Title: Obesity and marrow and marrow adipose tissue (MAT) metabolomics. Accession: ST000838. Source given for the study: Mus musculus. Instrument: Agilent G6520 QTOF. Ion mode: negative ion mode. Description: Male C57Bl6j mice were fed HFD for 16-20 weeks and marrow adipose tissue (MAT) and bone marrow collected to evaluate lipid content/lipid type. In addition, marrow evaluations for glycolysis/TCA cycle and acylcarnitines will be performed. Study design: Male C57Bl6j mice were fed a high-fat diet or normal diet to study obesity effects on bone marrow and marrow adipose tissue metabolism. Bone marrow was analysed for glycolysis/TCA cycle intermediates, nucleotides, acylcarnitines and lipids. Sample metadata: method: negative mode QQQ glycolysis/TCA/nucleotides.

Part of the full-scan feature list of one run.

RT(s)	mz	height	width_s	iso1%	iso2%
1112	434.300	4.1e2	18	-	-
1114	502.268	5.9e2	8	-	-
1114	637.343	5.9e2	5	-	-
1115	419.211	6.5e2	8	-	-
1115	499.280	4.7e2	10	-	-
1115	697.346	3.6e2	4	-	-
1116	155.946	5.4e2	19	-	-
1116	464.270	4.7e2	40	-	-
1117	445.238	4.3e2	7	-	-
1117	173.079	3.2e2	19	-	-
1119	367.887	5.4e2	26	-	-
1120	348.876	8.5e2	17	-	-
1120	517.280	8.3e2	35	-	-
1120	504.293	8.0e2	12	-	-
1120	401.201	3.8e2	22	-	-
1121	531.305	4.3e2	12	-	-
1121	276.934	4.0e2	9	-	-
1121	532.310	3.6e2	9	-	-
1122	375.185	3.4e2	7	-	-
1123	164.835	7.8e2	8	-	-
1123	291.088	5.2e2	10	-	-
1123	637.343	4.9e2	6	-	-
1123	329.029	3.9e2	7	-	-
1123	490.807	3.0e2	9	-	-
1124	398.864	5.5e2	23	-	-
1124	418.232	5.1e2	21	-	-
1124	211.933	4.2e2	6	-	-
1124	358.157	3.7e2	5	-	-
1124	519.273	3.5e2	9	-	-
1125	365.891	8.4e2	26	-	-
1125	338.899	5.9e2	23	-	-
1125	341.034	5.3e2	37	-	-
1125	119.033	4.6e2	7	-	-
1125	661.372	4.6e2	20	-	-
1125	257.820	4.3e2	15	-	-
1125	665.336	4.1e2	7	-	-
1126	259.924	5.6e2	36	-	-
1126	419.218	5.5e2	5	-	-
1126	464.272	5.2e2	10	-	-
1126	420.224	4.1e2	12	-	-
1126	136.889	3.6e2	10	-	-
1126	697.348	3.3e2	5	-	-
1126	197.958	3.3e2	5	-	-
1127	579.328	5.6e2	10	-	-
1127	447.270	5.5e2	8	-	-
1127	136.936	5.4e2	37	-	-
1127	458.226	4.3e2	12	-	-
1127	434.303	4.2e2	13	-	-
1128	486.257	7.7e2	58	-	-
1128	279.235	5.7e2	25	-	-
1128	663.344	5.4e2	9	-	-
1128	456.831	4.9e2	11	-	-
1128	638.339	4.3e2	8	-	-
1128	272.884	4.3e2	7	-	-
1128	444.866	4.2e2	8	-	-
1128	408.287	4.2e2	14	-	-
1129	412.831	6.4e2	19	-	-
1129	155.947	5.5e2	13	-	-
1129	313.055	5.2e2	6	-	-
1129	514.294	3.7e2	17	-	-
1129	636.356	3.2e2	14	-	-
1130	446.238	7.7e2	19	-	-
1130	490.798	4.3e2	6	-	-
1130	516.290	3.9e2	16	-	-
1130	332.920	3.6e2	12	-	-
1132	471.262	4.0e2	21	-	-
1133	257.933	7.5e2	16	-	-
1134	330.921	7.3e2	22	-	-
1134	531.300	6.2e2	12	-	-
1135	257.927	7.2e2	18	-	-
1135	168.836	6.7e2	5	-	-
1135	326.020	5.1e2	10	-	-
1136	348.874	7.4e2	9	-	-
1136	472.252	6.3e2	49	-	-
1136	253.023	4.8e2	8	-	-
1136	408.281	3.4e2	14	-	-
1137	276.931	3.8e2	6	-	-
1138	397.866	6.2e2	18	-	-
1138	531.310	4.7e2	13	-	-
1139	136.937	5.3e2	9	-	-
1139	315.045	3.1e2	7	-	-
1140	314.907	8.1e2	22	-	-
1140	637.341	6.0e2	11	-	-
1140	456.832	4.0e2	13	-	-
1141	270.901	6.7e2	10	-	-
1141	671.336	6.0e2	22	-	-
1141	306.074	5.4e2	35	-	-
1141	460.236	4.5e2	42	-	-
1141	332.143	3.7e2	15	-	-
1142	313.055	7.4e2	14	-	-
1142	458.224	4.7e2	9	-	-
1142	250.982	4.3e2	7	-	-
1142	697.346	4.1e2	26	-	-
1142	471.258	3.2e2	6	-	-
1143	504.290	8.1e2	10	-	-
1143	579.329	4.0e2	11	-	-
1144	345.095	7.2e2	11	-	-
1144	326.019	6.7e2	5	-	-
1144	673.340	4.7e2	34	-	-
1144	329.023	4.1e2	29	-	-
1144	729.355	2.9e2	7	-	-
1145	418.227	6.7e2	20	-	-
1145	119.034	5.7e2	16	-	-
1145	464.267	5.2e2	12	-	-
1146	499.281	5.7e2	40	-	-
1147	458.227	3.3e2	7	-	-
1148	168.835	5.8e2	5	-	-
1148	419.212	4.9e2	13	-	-
1149	338.894	4.9e2	13	-	-
1149	168.989	3.3e2	14	-	-
1150	473.271	8.2e2	47	-	-
1150	637.338	5.2e2	15	-	-
1150	447.271	4.9e2	7	-	-
1150	253.218	4.4e2	12	-	-
1150	546.320	4.1e2	10	-	-
1150	490.801	3.4e2	10	-	-
1150	664.347	3.1e2	11	-	-
1151	397.870	7.8e2	11	-	-
1151	474.841	6.6e2	9	-	-
1151	579.333	5.0e2	16	-	-
1151	326.023	4.6e2	7	-	-
1151	527.280	4.5e2	14	-	-
1151	130.088	4.4e2	10	-	-
1151	511.277	4.1e2	15	-	-
1151	447.264	3.3e2	15	-	-
1152	313.050	7.4e2	10	-	-
1152	279.233	7.0e2	32	-	-
1152	485.266	6.7e2	8	-	-
1152	531.299	5.0e2	13	-	-
1152	444.865	4.6e2	17	-	-
1153	211.932	3.8e2	31	-	-
1154	257.928	8.5e2	11	-	-
1154	514.297	3.6e2	13	-	-
1155	290.909	7.6e2	9	-	-
1155	473.269	6.3e2	10	-	-
1155	227.204	4.7e2	8	-	-
1155	464.262	4.3e2	9	-	-
1155	475.284	3.9e2	9	-	-
1155	136.937	3.8e2	7	-	-
1156	330.922	7.3e2	18	-	-
1156	270.905	5.7e2	17	-	-
1157	214.914	4.0e2	16	-	-
1158	388.132	3.1e2	4	-	-
1158	546.308	3.1e2	6	-	-
1160	397.866	7.4e2	28	-	-
1160	456.833	4.4e2	27	-	-
1161	529.293	8.3e2	57	-	-
1161	172.832	6.8e2	7	-	-
1161	475.842	3.0e2	7	-	-
1162	485.271	6.1e2	5	-	-
1162	119.033	5.3e2	7	-	-
1162	445.237	4.9e2	9	-	-
1162	329.097	4.5e2	14	-	-
1163	446.241	6.6e2	23	-	-
1163	257.931	6.2e2	4	-	-
1163	673.335	4.2e2	6	-	-
1163	544.309	3.4e2	11	-	-
1164	314.906	7.7e2	32	-	-
1164	371.870	7.1e2	57	-	-
1164	637.347	5.8e2	11	-	-
1164	532.320	5.7e2	25	-	-
1164	440.871	5.2e2	12	-	-
1164	444.868	5.0e2	22	-	-
1164	727.362	4.5e2	11	-	-
1164	490.801	3.6e2	12	-	-
1164	197.957	3.6e2	10	-	-
1165	472.252	5.0e2	5	-	-
1166	372.866	6.5e2	33	-	-
1166	136.892	6.3e2	15	-	-
1166	449.292	6.1e2	39	-	-
1166	419.213	4.9e2	25	-	-
1167	491.269	6.9e2	76	-	-
1167	233.061	5.5e2	21	-	-
1167	663.344	5.3e2	27	-	-
1167	464.271	5.1e2	24	-	-
1167	475.277	5.0e2	10	-	-
1167	605.346	3.3e2	14	-	-
1167	212.930	3.3e2	10	-	-
1167	276.049	3.3e2	10	-	-
1168	306.074	5.7e2	11	-	-
1168	313.909	5.2e2	38	-	-
1168	458.221	5.1e2	17	-	-
1168	506.299	4.1e2	56	-	-
1169	350.866	5.0e2	14	-	-
1169	681.357	3.6e2	6	-	-
1170	235.923	6.0e2	14	-	-
1171	367.885	5.0e2	25	-	-
1172	486.251	6.6e2	11	-	-
1172	136.936	5.9e2	39	-	-
1173	290.907	7.8e2	10	-	-
1173	168.990	7.2e2	12	-	-
1173	485.269	7.0e2	17	-	-
1173	418.227	6.7e2	28	-	-
1173	434.298	5.8e2	41	-	-
1173	532.310	5.6e2	12	-	-
1173	527.280	5.5e2	11	-	-
1173	348.881	5.4e2	11	-	-
1173	353.856	3.8e2	12	-	-
1173	408.288	3.6e2	10	-	-
1174	671.336	7.3e2	25	-	-
